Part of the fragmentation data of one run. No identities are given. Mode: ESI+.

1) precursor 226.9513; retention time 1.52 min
95.0373:0.126
95.9261:0.050
105.0696:0.095
108.9857:0.221
109.9906:0.095
114.0079:0.070
125.0691:0.070
127.0861:0.111
129.1009:0.080
138.0552:0.196
139.0538:0.080
140.0552:0.080
140.1440:0.181
146.1011:0.111
157.0918:0.090
158.9628:1.000
159.9666:0.070
160.9780:0.080
161.0085:0.111
163.9199:0.040
166.0872:0.060
170.1079:0.060
176.9749:0.050
178.9961:0.040
187.1479:0.095

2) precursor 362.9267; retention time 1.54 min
110.0703:0.174
158.9639:1.000
171.0773:0.033
175.0332:0.092
223.1553:0.047
226.9518:0.291

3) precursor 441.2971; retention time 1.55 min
160.0342:0.077
175.0337:1.000
176.0651:0.030
213.1235:0.162
214.1327:0.039
251.1409:0.037
273.0812:0.041
309.0854:0.086
313.0748:0.347
315.1542:0.070
330.1375:0.048
370.1724:0.083
373.1481:0.053
410.1334:0.046
441.2975:0.900

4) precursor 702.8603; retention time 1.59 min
175.0339:1.000
176.0382:0.072
249.0609:0.237
273.0854:0.036
327.0795:0.122
370.0979:0.032
373.1495:0.032
396.1124:0.066
401.1062:0.036
479.1233:0.174
480.1238:0.032

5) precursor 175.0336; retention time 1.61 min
98.0942:0.075
100.0765:0.033
103.0529:0.146
105.0696:0.032
107.0573:0.039
114.0405:0.042
114.0552:0.031
117.0563:0.048
118.0637:0.311
121.0272:0.032
123.0903:0.089
128.0640:0.075
129.0707:0.036
130.0646:1.000
131.0674:0.048
132.0440:0.052
148.1098:0.033
149.1180:0.042
153.9942:0.031
156.0668:0.082
157.0757:0.134
158.0833:0.035
171.1113:0.050
175.0345:0.041

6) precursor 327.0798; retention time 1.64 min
96.0786:0.039
98.0224:0.044
98.0586:0.088
99.0900:0.035
110.0689:0.035
116.0696:0.997
117.0718:0.037
124.0745:0.038
126.0552:0.044
127.0852:0.160
130.0851:0.031
141.1012:0.207
152.0710:0.035
169.0971:0.118
175.0343:1.000
176.0376:0.094
183.1483:0.080
186.1239:0.321
187.1083:0.141
211.1444:0.085
213.1231:0.814
214.1262:0.118

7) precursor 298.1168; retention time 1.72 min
95.0571:0.053
98.0596:0.041
98.0951:0.049
100.0743:0.043
105.0703:0.048
110.0695:0.154
116.0710:0.075
120.0790:0.085
122.0699:0.062
128.1073:0.044
129.1009:0.048
130.0639:0.043
130.0846:0.041
136.0614:1.000
137.0656:0.054
139.0880:0.043
141.1013:0.053
143.0366:0.046
144.1058:0.041
146.0571:0.074
157.0451:0.049
159.1122:0.073
164.0932:0.442
165.0968:0.067
171.1113:0.043
192.1026:0.052
281.0930:0.051
298.1157:0.283

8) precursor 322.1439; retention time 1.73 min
98.0585:0.122
103.0203:0.120
110.0703:0.035
113.0531:0.033
116.0691:0.403
126.0544:0.042
127.0857:0.150
130.0642:0.056
130.0853:0.388
132.0836:0.050
144.0830:0.042
148.0417:0.051
155.0806:0.085
158.0823:0.038
173.1290:0.037
175.0343:0.259
175.1089:0.036
183.1497:0.086
202.0894:0.106
211.1450:0.078
213.1232:1.000
214.1269:0.060
219.1154:0.107

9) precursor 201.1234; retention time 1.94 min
115.0532:0.341
116.0592:0.038
117.0565:0.237
118.0641:1.000
119.0675:0.046
130.0643:0.175
132.0798:0.234
142.0645:0.198
143.0721:0.357
144.0797:0.285
146.0594:0.716
147.0623:0.042
159.0916:0.105
170.0601:0.106
188.0706:0.096

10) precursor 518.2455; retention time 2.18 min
107.0480:0.061
116.0695:0.052
136.0751:0.129
155.0812:0.051
215.1390:0.041
233.1271:0.044
259.1136:0.035
261.1235:1.000
262.1265:0.140
286.1030:0.107
304.1141:0.051
375.1884:0.040
385.1725:0.064
403.1822:0.046

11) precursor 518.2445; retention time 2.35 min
105.0648:0.188
116.0696:0.300
136.0749:0.157
155.0807:0.049
171.0760:0.053
173.1288:0.051
182.0446:0.041
189.0864:0.057
200.0557:0.061
203.0664:0.126
215.1392:0.162
256.1164:0.048
257.1138:0.050
258.1096:0.050
261.1236:1.000
262.1264:0.142
268.0926:0.062
276.1191:0.062
286.1032:0.537
287.1053:0.070
299.1232:0.042
304.1137:0.259
331.1626:0.046
357.1760:0.152
375.1871:0.167
385.1714:0.333
403.1828:0.205
518.2459:0.053

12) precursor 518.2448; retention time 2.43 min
105.0643:0.049
107.0482:0.053
116.0698:0.077
136.0750:0.152
155.0805:0.053
203.0664:0.040
215.1383:0.053
233.1282:0.033
261.1232:1.000
262.1264:0.143
286.1029:0.120
304.1137:0.064
357.1766:0.034
375.1879:0.042
385.1717:0.084
403.1821:0.065
518.2406:0.035

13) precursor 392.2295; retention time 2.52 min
109.0747:0.120
110.0701:0.034
112.1112:0.039
116.0695:0.063
120.0798:0.054
136.0859:0.244
147.0550:0.117
164.0822:0.036
169.1335:0.082
197.1284:1.000
198.1319:0.133
234.1241:0.070
249.1709:0.148
277.1664:0.090

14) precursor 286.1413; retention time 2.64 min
98.0587:0.040
100.0738:0.032
110.0705:0.112
113.0350:0.030
116.0697:1.000
117.0736:0.042
120.0791:0.034
125.0703:0.041
129.1012:0.031
130.0639:0.046
143.1171:0.370
173.0910:0.108
183.1488:0.137
189.1215:0.030
270.1233:0.038

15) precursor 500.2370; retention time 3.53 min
98.0951:0.048
104.0519:0.087
110.0699:0.039
116.0696:1.000
117.0725:0.073
129.1014:0.045
143.0458:0.072
173.1269:0.066
185.0556:0.440
186.0587:0.041
195.0754:0.064
201.1243:0.035
212.0666:0.050
213.1242:0.087
215.1394:0.157
240.0976:0.250
258.1087:0.224
268.0929:0.961
269.0974:0.100
286.1038:0.662
287.1070:0.091
313.1515:0.055
339.1668:0.250
357.1757:0.110
367.1615:0.545
368.1641:0.102
385.1719:0.242
403.1752:0.051

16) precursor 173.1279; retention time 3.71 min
95.0483:0.091
101.0581:0.139
102.0108:0.089
103.0500:0.149
104.0475:0.722
105.0447:0.120
106.0643:0.094
108.0673:0.113
109.1009:0.084
110.0600:0.146
115.0531:0.206
117.0560:0.482
118.0643:0.750
119.0470:0.110
128.0490:0.798
129.0503:0.139
130.0457:0.091
130.0644:0.259
132.0439:1.000
133.0460:0.182
141.0581:0.110
145.0486:0.084
146.0591:0.362
147.0904:0.101
156.0434:0.110
156.0580:0.120
157.0873:0.117
158.0820:0.091

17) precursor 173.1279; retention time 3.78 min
95.0477:0.072
101.0357:0.153
102.0397:0.068
102.9260:0.074
104.0479:0.384
105.0492:0.078
107.0466:0.085
110.0699:0.089
115.0532:0.150
117.0553:0.316
117.0683:0.201
118.0641:0.748
119.0666:0.085
122.0694:0.076
128.0491:0.775
128.1071:0.210
129.0506:0.216
130.0659:0.146
131.0604:0.087
132.0431:1.000
141.0504:0.083
144.9208:0.212
145.0731:0.136
146.0589:0.297
151.1264:0.070
155.0720:0.102
168.0712:0.072
173.1241:0.078

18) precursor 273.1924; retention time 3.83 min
96.0804:0.077
97.0634:0.076
98.0936:0.097
100.0742:0.111
103.0535:0.104
105.0690:0.077
110.0693:0.153
112.0853:0.083
116.0690:0.126
118.0645:0.286
120.0794:0.248
124.0748:0.097
129.1001:0.067
130.0646:0.240
130.0823:0.079
131.0663:0.067
132.0547:0.102
132.0804:0.208
142.0646:0.103
142.0841:0.165
144.0802:0.247
146.0596:0.813
159.0912:0.275
170.0602:0.111
188.0707:1.000
189.0731:0.154
190.1224:0.163
225.1578:0.095

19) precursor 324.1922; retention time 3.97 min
110.0588:0.066
116.0694:0.150
124.1105:0.037
139.0858:0.073
152.0565:0.036
153.1378:0.206
163.1229:0.068
181.1335:1.000
182.1366:0.126
209.1289:0.039

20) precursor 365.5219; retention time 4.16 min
116.0696:0.054
136.0611:0.289
148.0610:0.242
196.0947:0.269
204.1244:1.000
205.1266:0.124

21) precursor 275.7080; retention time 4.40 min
95.0588:0.056
107.0495:0.037
112.0858:0.215
114.0901:1.000
115.0931:0.059
116.0701:0.041
120.0793:0.051
129.1016:0.033
136.0753:0.057
142.0855:0.694
143.0884:0.035
157.0753:0.046
185.1648:0.064
196.1335:0.034
213.1595:0.221
225.1708:0.133
229.1336:0.087
233.1261:0.031
275.7086:0.039

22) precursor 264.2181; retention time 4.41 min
100.0747:0.033
114.0902:1.000
115.0944:0.097
116.0692:0.051
132.1009:0.032
136.0755:0.052
142.0856:0.465
143.0889:0.032
150.1291:0.124
185.1650:0.172
186.1694:0.031
196.1339:0.055
202.1917:0.159
213.1595:0.282
214.1623:0.033
217.0759:0.083
262.0977:0.390

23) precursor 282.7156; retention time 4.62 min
114.0904:1.000
115.0937:0.069
131.1279:0.035
142.0854:0.305
185.1642:0.036
213.1598:0.064
227.1860:0.058
244.2134:0.176

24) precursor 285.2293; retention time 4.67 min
100.0746:0.047
114.0903:1.000
115.0940:0.064
116.0697:0.037
131.1285:0.047
141.1132:0.079
142.0855:0.668
143.0889:0.049
185.1643:0.157
213.1595:0.249
221.0919:0.047
227.1859:0.127
244.2133:0.595
245.2162:0.084

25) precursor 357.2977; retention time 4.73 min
116.0696:0.697
117.0731:0.037
120.0797:0.778
121.0828:0.065
213.1233:0.104
217.1334:1.000
218.1365:0.130
245.1285:0.154
263.1387:0.168

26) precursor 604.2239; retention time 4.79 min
116.0697:0.048
184.0760:0.115
197.1278:0.087
213.1233:1.000
214.1268:0.080
217.1335:0.039
229.0970:0.423
230.0999:0.059
245.1286:0.175
255.1130:0.038
259.0922:0.105
277.1025:0.169
296.1967:0.268
297.2016:0.040
312.1920:0.062
328.1281:0.067
360.1910:0.401
361.1954:0.091
367.2700:0.076
395.2653:0.584
396.2680:0.087
457.1712:0.208
458.1753:0.052
489.2339:0.037
492.3162:0.043
531.2079:0.030
604.2248:0.397

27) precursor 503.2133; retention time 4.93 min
116.0697:0.062
130.0641:0.095
146.0590:0.032
159.0930:0.036
183.0915:0.104
184.0755:0.539
185.0787:0.068
188.0708:0.090
213.1236:0.097
229.0972:1.000
230.1007:0.140
257.0927:0.040
283.1441:0.050
356.1618:0.038
390.1805:0.039
503.2139:0.046

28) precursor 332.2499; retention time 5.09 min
95.0591:0.070
112.0858:0.371
114.0902:0.854
115.0936:0.054
142.0854:1.000
143.0888:0.072
150.1290:0.060
161.0454:0.039
185.1645:0.181
189.0395:0.119
196.1331:0.142
213.1596:0.335
214.1630:0.038
220.1676:0.148
225.1710:0.233
226.1736:0.039
227.1755:0.074
255.1705:0.073
272.1141:0.033
276.7097:0.067
326.2436:0.433
327.2469:0.078
332.2492:0.038

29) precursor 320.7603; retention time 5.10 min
100.0744:0.050
114.0901:0.999
115.0938:0.056
130.0634:0.037
142.0855:0.791
143.0887:0.068
150.1289:0.655
164.1263:0.073
182.1169:0.035
185.1647:0.484
186.1679:0.067
196.1329:0.554
197.1368:0.084
202.1911:0.744
203.1939:0.071
206.1691:0.039
213.1596:0.768
214.1632:0.080
220.1676:1.000
221.1696:0.058
227.1751:0.088
255.1701:0.054
276.7095:0.327
277.2105:0.114

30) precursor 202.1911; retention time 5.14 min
97.0743:0.145
105.0689:0.205
106.0477:0.156
107.0483:0.233
107.0614:0.156
110.0707:0.389
115.0525:0.254
115.0715:0.159
116.0479:0.226
116.9722:0.205
118.0404:0.156
118.0647:0.254
120.0814:0.283
128.0597:0.156
130.0625:0.431
136.0983:0.233
138.0761:0.141
138.0908:0.208
144.0761:0.163
145.0750:0.170
151.0857:1.000
159.0922:0.279
160.0850:0.194
165.0466:0.141
165.0712:0.156
165.0987:0.198
177.0656:0.166
190.1212:0.173

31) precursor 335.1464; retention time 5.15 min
95.0591:0.090
112.0857:0.178
114.0902:1.000
115.0936:0.089
142.0855:0.451
143.0889:0.040
150.1292:0.049
185.1649:0.069
196.1330:0.068
213.1595:0.109
225.1713:0.055
326.2440:0.080

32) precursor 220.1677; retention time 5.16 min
95.0845:0.043
96.0414:0.049
98.0592:0.090
100.0199:0.041
105.0683:0.140
106.0637:0.083
110.0583:0.125
120.0812:0.042
130.0646:0.048
130.0857:0.050
132.0433:0.082
133.0508:0.052
134.0571:0.048
134.0954:0.090
139.0858:1.000
140.0892:0.053
144.0434:0.097
144.0644:0.065
148.1114:0.064
156.0781:0.046
157.0588:0.165
160.0225:0.063
171.0555:0.080
171.0760:0.056
176.0189:0.043
176.1436:0.120
188.0161:0.090
199.1242:0.061

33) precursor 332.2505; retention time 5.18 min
95.0587:0.073
112.0860:0.333
114.0902:0.792
115.0939:0.057
142.0856:1.000
143.0891:0.071
150.1290:0.063
185.1651:0.171
196.1332:0.135
213.1598:0.327
214.1623:0.036
220.1680:0.145
225.1707:0.226
226.1737:0.034
227.1760:0.088
255.1701:0.064
276.7099:0.059
326.2435:0.445
327.2467:0.078
332.2500:0.045

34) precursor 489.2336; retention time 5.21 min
104.0514:0.047
116.0695:0.417
117.0725:0.033
120.0791:0.074
136.0749:0.261
144.0439:0.055
169.1334:0.294
170.1356:0.031
173.1286:0.072
197.1282:0.261
198.1320:0.035
201.1226:0.056
206.0985:0.044
213.1233:1.000
214.1261:0.080
229.1183:0.064
233.1287:0.104
247.1082:0.032
251.1211:0.093
261.1231:0.113
265.1186:0.109
293.1132:0.080
326.1710:0.212
342.1805:0.032
360.1923:0.061
390.1641:0.034
461.2423:0.062
489.2353:0.153

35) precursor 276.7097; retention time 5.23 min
103.0545:0.043
104.0152:0.234
110.0707:0.077
113.9989:0.187
117.0566:0.211
118.0642:0.188
119.0705:0.039
120.0795:0.101
128.0611:0.048
129.1015:0.039
130.0642:0.284
131.0702:0.050
132.0106:1.000
132.0789:0.054
133.0130:0.077
134.0059:0.063
135.0263:0.150
144.0433:0.052
144.0808:0.101
145.0775:0.052
160.0175:0.040
161.0424:0.058
162.0373:0.131
178.0685:0.066
178.0845:0.038
201.0467:0.046
231.1510:0.048
249.0686:0.122

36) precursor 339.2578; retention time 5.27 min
95.0593:0.054
100.1107:0.196
112.0857:0.324
114.0902:1.000
115.0937:0.075
128.1061:0.250
141.1120:0.032
142.0854:0.983
143.0887:0.072
150.1288:0.046
153.1016:0.044
156.1017:0.218
185.1646:0.197
196.1326:0.090
199.1804:0.055
210.1489:0.105
213.1595:0.325
214.1629:0.034
225.1705:0.197
227.1759:0.219
241.1908:0.047
244.2131:0.110
255.1698:0.050
269.1849:0.037
283.7175:0.054
326.2431:0.308
327.2461:0.056
339.2578:0.041

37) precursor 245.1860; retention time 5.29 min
97.0646:0.172
98.0599:0.179
103.0522:0.408
105.0677:0.295
110.0697:0.503
111.0436:0.135
113.1050:0.289
116.0498:0.177
120.0796:1.000
121.0837:0.128
128.0685:0.129
130.0636:0.522
141.1012:0.242
142.0658:0.116
142.1040:0.123
143.0692:0.340
145.0743:0.257
154.0714:0.337
169.1329:0.276
170.0733:0.151
172.0876:0.969
173.0894:0.145
197.1284:0.761
198.0658:0.714
199.0695:0.164
200.0806:0.125
216.0757:0.257
243.0886:0.450

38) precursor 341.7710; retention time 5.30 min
100.0742:0.032
100.1107:0.060
112.0858:0.083
114.0902:0.949
115.0936:0.063
128.1063:0.045
141.1127:0.077
142.0855:1.000
143.0890:0.073
156.1017:0.043
185.1647:0.233
196.1329:0.054
213.1596:0.324
214.1629:0.037
225.1709:0.049
227.1800:0.084
244.2130:0.284
245.2155:0.035
255.1701:0.071
326.2436:0.294
327.2466:0.057
340.2601:0.084
341.7706:0.094

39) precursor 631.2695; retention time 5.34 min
110.0690:0.074
116.0693:0.400
129.1025:0.108
130.0646:0.064
144.0441:0.076
147.0760:0.090
159.0920:0.054
183.0919:0.104
184.0757:1.000
185.0789:0.128
197.1286:0.058
213.1237:0.368
225.1233:0.073
229.0954:0.108
255.1476:0.071
276.1177:0.073
279.1718:0.052
283.1433:0.127
293.1302:0.055
357.1559:0.646
358.1581:0.142
385.2933:0.058
392.2120:0.056
430.1987:0.066
546.9173:0.128
547.4153:0.087
547.9185:0.089
631.2716:0.205

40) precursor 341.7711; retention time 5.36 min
100.1107:0.158
112.0856:0.140
114.0903:0.882
115.0935:0.055
128.1061:0.092
141.1125:0.071
142.0856:1.000
143.0889:0.068
156.1016:0.075
185.1649:0.259
196.1329:0.061
199.1808:0.033
210.1489:0.035
213.1595:0.345
214.1629:0.043
225.1710:0.075
227.1773:0.148
244.2132:0.253
255.1705:0.072
326.2440:0.305
327.2469:0.054
340.2592:0.139
341.7711:0.110

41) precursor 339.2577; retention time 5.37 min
100.1108:0.171
112.0859:0.172
114.0903:0.903
115.0933:0.066
128.1062:0.111
141.1127:0.067
142.0856:1.000
143.0888:0.080
156.1017:0.078
185.1647:0.256
196.1335:0.061
210.1488:0.034
213.1595:0.330
214.1625:0.034
225.1709:0.078
227.1772:0.129
244.2131:0.234
245.2152:0.031
255.1700:0.069
283.7186:0.030
326.2439:0.302
327.2470:0.054

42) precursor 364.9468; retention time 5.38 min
95.0839:0.048
109.0998:0.039
116.0696:0.119
128.1064:0.017
129.1015:0.157
130.1046:0.012
140.0695:0.046
142.0846:0.018
144.0439:0.078
175.1486:0.016
206.0473:0.014
215.1388:0.036
253.1542:0.036
255.1705:0.032
257.1968:0.038
278.2479:0.015
289.2179:0.017
294.8920:0.061
295.2261:0.033
296.2570:0.020
297.2626:0.012
353.2691:0.025
358.9426:0.230
359.2766:0.179
359.9428:0.026
360.9448:0.049
361.2784:0.034
364.9462:1.000

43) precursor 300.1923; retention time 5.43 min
95.0585:0.321
105.0687:0.223
109.0636:0.110
110.0702:1.000
116.0696:0.749
117.0722:0.117
120.0799:0.188
126.0892:0.155
128.0694:0.130
129.1022:0.110
130.0639:0.114
136.0865:0.309
144.0443:0.227
145.0479:0.103
146.0609:0.111
146.0982:0.105
160.0223:0.758
172.0217:0.492
173.0276:0.156
181.0737:0.122
186.0363:0.144
195.0557:0.126
201.0248:0.106
208.0628:0.342
213.0477:0.172
214.0326:0.123
239.0289:0.270
241.0428:0.955

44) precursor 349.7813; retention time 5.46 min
100.1106:0.410
112.0849:0.046
114.0900:1.000
115.0939:0.063
128.1061:0.675
129.1089:0.050
141.1125:0.111
142.0855:0.966
143.0891:0.078
156.1013:0.538
157.1046:0.055
185.1647:0.404
195.1499:0.079
199.1800:0.055
210.1484:0.070
211.1801:0.040
213.1595:0.451
214.1630:0.061
227.1792:0.111
241.1907:0.040
244.2129:0.495
245.2157:0.063
247.0537:0.059
269.1859:0.095
326.2434:0.221
327.2476:0.054
340.2591:0.252
341.2614:0.042

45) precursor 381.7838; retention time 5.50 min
95.0589:0.191
100.0744:0.066
110.0709:0.047
112.0860:0.523
114.0903:0.717
116.0696:0.114
120.0801:0.073
128.0692:0.061
128.1066:0.046
129.1015:0.150
130.0636:0.054
142.0855:0.461
143.0905:0.064
143.1200:0.044
171.1494:0.154
185.1647:0.366
196.1328:0.355
199.1621:0.403
213.1595:1.000
214.1637:0.091
225.1706:0.179
227.1747:0.048
255.1698:0.051
269.7035:0.172
284.2298:0.067
312.2271:0.543
313.2297:0.059
326.2435:0.125

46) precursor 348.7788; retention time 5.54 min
100.1107:0.751
101.1137:0.045
112.0860:0.071
114.0901:0.954
115.0934:0.057
128.1061:0.427
131.1281:0.045
141.1128:0.095
142.0855:1.000
143.0886:0.075
156.1014:0.318
185.1645:0.240
199.1803:0.143
210.1480:0.049
213.1594:0.229
215.0815:0.066
227.1769:0.257
244.2130:0.414
245.2157:0.052
247.0535:0.052
255.1707:0.072
269.1859:0.042
274.0645:0.066
302.0956:0.049
326.2435:0.121
340.2592:0.352
341.2624:0.062
348.7787:0.189

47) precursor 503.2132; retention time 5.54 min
116.0694:0.042
130.0638:0.097
144.0434:0.041
159.0914:0.031
183.0918:0.096
184.0756:0.477
185.0785:0.064
188.0701:0.074
213.1237:0.047
229.0970:1.000
230.1005:0.129
257.0926:0.040
283.1441:0.040
328.1653:0.033
503.2138:0.052

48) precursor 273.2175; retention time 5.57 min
95.0841:0.054
96.0795:0.037
97.0629:0.038
97.0999:0.044
101.1059:0.107
107.0839:0.044
111.0906:0.052
112.0749:0.040
129.1014:1.000
130.1042:0.071
139.0860:0.058
146.1283:0.031
195.1492:0.062
205.1339:0.101
212.1759:0.038
222.1600:0.074
240.1706:0.043
257.1974:0.166

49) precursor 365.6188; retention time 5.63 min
95.0843:0.141
97.1001:0.105
109.0996:0.099
114.0905:0.128
129.1013:1.000
142.0857:0.428
171.1487:0.138
199.1441:0.075
202.1908:0.083
213.1593:0.098
227.1748:0.110
257.1973:0.273
269.7022:0.139
289.2166:0.134
294.8925:0.378
295.2268:0.147
298.2738:0.087
310.2736:0.079
312.2284:0.260
326.2429:0.147
340.2600:0.104
353.9400:0.172
354.2736:0.115
357.9393:0.087
359.9475:0.706
360.2814:0.285
361.9493:0.081
363.9472:0.350

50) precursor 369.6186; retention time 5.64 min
95.0840:0.122
109.1000:0.098
114.0903:0.332
129.1015:0.722
142.0856:1.000
171.1494:0.309
199.1435:0.174
202.1913:0.187
213.1600:0.204
227.1757:0.190
255.1703:0.126
257.1972:0.235
269.7025:0.194
271.2260:0.122
294.8923:0.212
295.2271:0.137
310.2744:0.089
312.2281:0.494
313.2320:0.095
326.2435:0.230
340.2597:0.206
357.9400:0.098
359.9478:0.175
360.2812:0.112
363.9478:0.498
364.2807:0.156
365.9524:0.526
366.2871:0.361

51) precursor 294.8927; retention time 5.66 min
95.0843:0.043
100.0376:0.033
109.1011:0.038
115.0859:0.038
116.0697:1.000
120.0429:0.034
129.1016:0.157
130.0647:0.116
144.0441:0.037
156.1008:0.234
221.0918:0.112
239.1396:0.053
257.1969:0.039
290.2173:0.035
294.8943:0.041

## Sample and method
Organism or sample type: Photorhabdus or Xenorhabdus
MS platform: impact
Preparation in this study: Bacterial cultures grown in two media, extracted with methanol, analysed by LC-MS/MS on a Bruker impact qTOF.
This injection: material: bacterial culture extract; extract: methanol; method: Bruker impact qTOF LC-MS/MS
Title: PhotoXeno Thai screen
